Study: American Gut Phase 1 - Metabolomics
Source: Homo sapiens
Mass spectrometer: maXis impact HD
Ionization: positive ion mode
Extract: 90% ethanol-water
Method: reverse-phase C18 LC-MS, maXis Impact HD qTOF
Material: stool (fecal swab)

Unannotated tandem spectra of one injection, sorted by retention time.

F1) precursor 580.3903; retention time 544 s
101.0958:18 115.0727:15 117.0899:33 157.1014:15 178.1104:12 215.1392:12 227.1958:24 255.2257:33 578.4293:17 580.3882:100

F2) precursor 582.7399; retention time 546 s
117.0906:21 175.1324:12 227.1940:12 244.1638:9 273.1933:16 296.2609:7 371.2337:7 580.3875:100 580.5263:8 580.8893:80

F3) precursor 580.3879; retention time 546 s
81.0278:21 117.0906:37 157.1199:19 186.1227:25 215.1443:26 273.1914:28 291.2137:22 310.3058:19 324.2892:18 580.3895:100

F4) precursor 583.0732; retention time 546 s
99.0818:19 175.1330:52 186.1225:22 215.1443:38 273.6954:22 282.2849:20 580.3880:100 580.4604:19 580.8869:90 581.3925:64

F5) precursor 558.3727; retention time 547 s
87.0407:17 124.0869:100 125.0878:18 411.2795:14 537.5115:32 555.4209:17 555.5158:19 556.3699:25 556.5184:22 558.3753:73

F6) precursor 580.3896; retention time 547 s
101.0585:13 117.0895:20 186.1205:14 216.1524:13 227.2018:17 283.2641:12 313.2810:12 324.2867:13 380.2431:11 580.3913:100

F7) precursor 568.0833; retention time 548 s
281.2914:17 282.2796:100 283.2809:31 299.3059:20 309.3257:21 310.3092:94 311.3125:25 327.3375:21 565.5693:91 566.5740:67

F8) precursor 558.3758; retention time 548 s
87.0384:26 89.0546:14 124.0851:100 125.0881:22 227.2001:33 255.2349:26 555.5635:16 556.3601:20 556.3981:13 558.3693:85

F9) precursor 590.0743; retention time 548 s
101.0955:12 117.0893:22 310.3051:22 334.2438:17 587.4073:13 587.4706:15 587.5446:100 588.4256:19 588.5040:24 588.5443:47

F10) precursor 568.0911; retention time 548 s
281.2972:12 282.2800:82 283.2793:23 299.3060:19 309.3253:17 310.3081:100 311.3132:26 327.3360:21 565.5638:93 566.5722:41

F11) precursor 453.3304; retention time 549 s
98.9831:24 141.1403:6 187.0332:44 189.0954:8 223.1416:6 267.1717:7 284.8197:9 286.8142:6 330.1628:6 453.3340:100

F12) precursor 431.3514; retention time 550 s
98.9830:100 116.9930:9 151.0767:6 165.0526:8 165.0910:9 167.0690:19 267.1691:6 429.2859:7 429.3786:8 431.3547:51

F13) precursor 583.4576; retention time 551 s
186.1248:7 233.1747:6 256.2599:4 283.2682:6 301.2147:4 563.5565:4 566.5184:5 580.5654:6 581.4385:100 583.4516:44

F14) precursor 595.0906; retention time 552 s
87.0433:32 117.0900:64 175.1350:33 215.1398:18 233.1733:17 291.2180:21 310.3112:100 311.3089:35 327.3439:17 593.3177:13

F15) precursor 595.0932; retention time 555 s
81.0294:26 87.0424:24 117.0893:100 146.1128:17 175.1312:44 186.1229:41 215.1440:23 233.1689:23 244.1636:12 273.1870:11

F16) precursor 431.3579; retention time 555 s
98.9827:100 151.0729:7 165.0918:9 167.0673:28 173.0922:7 179.1013:8 193.0825:14 221.1181:10 429.2813:19 431.3529:39

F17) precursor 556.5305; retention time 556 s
124.0845:31 125.0897:14 203.1263:20 270.2778:25 283.2632:24 536.5115:17 538.5233:46 539.5182:14 554.4261:31 556.5338:100

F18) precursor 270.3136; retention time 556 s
189.1118:5 193.1186:10 211.1141:5 227.2522:7 270.3130:100

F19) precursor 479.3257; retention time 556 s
87.0426:5 98.9831:100 237.1367:4 240.2642:4 267.1698:16 311.1282:5 431.3583:3 435.3618:8 436.3622:6 479.3193:6

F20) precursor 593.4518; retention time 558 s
81.0298:52 117.0895:100 175.1315:39 186.1243:23 204.1498:21 233.1737:17 264.2679:26 310.3087:40 311.3134:25 576.5750:22

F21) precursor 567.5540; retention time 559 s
281.2927:11 282.2784:74 283.2780:18 299.3031:16 309.3239:13 310.3099:99 311.3147:10 327.3356:19 328.3347:8 565.5670:100

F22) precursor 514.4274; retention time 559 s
171.1364:7 243.2150:7 255.0697:8 257.2651:9 288.2882:9 494.4912:11 512.2645:7 512.3336:11 512.5103:22 514.4247:100

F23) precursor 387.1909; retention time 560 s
89.0583:9 97.0647:6 97.0965:6 146.0930:6 167.0369:6 213.1180:8 237.1447:5 385.2508:23 385.3698:6 387.1954:100

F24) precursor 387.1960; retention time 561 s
97.0647:6 125.0562:6 133.0842:5 163.1512:6 338.3405:5 341.1943:6 342.1972:9 371.2164:6 385.2537:18 387.1999:100

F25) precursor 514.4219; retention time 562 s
242.2501:5 252.2667:5 256.2661:6 270.2736:11 288.2833:5 326.2750:4 494.4911:36 495.4955:11 512.5060:51 514.4242:100

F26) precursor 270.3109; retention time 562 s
86.1065:6 95.0844:4 155.0993:8 247.8740:6 267.2400:4 270.3141:100

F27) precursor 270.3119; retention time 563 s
85.0969:8 90.0609:5 97.1018:6 225.1088:3 241.1968:4 254.2504:3 270.3135:100

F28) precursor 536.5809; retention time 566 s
87.0775:8 117.0882:8 135.1187:11 281.2945:15 282.2796:43 299.3017:12 479.3483:10 533.3714:26 534.5363:11 536.5788:100

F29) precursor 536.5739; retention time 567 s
156.9818:5 192.9801:7 256.2688:9 282.2773:31 283.2792:9 284.2961:18 479.3250:7 533.3417:6 534.5688:9 536.5798:100

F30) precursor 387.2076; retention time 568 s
97.0659:22 109.0633:34 109.1061:25 263.2449:26 292.6821:25 341.1969:81 371.2147:40 385.2597:79 385.2982:44 385.3468:100
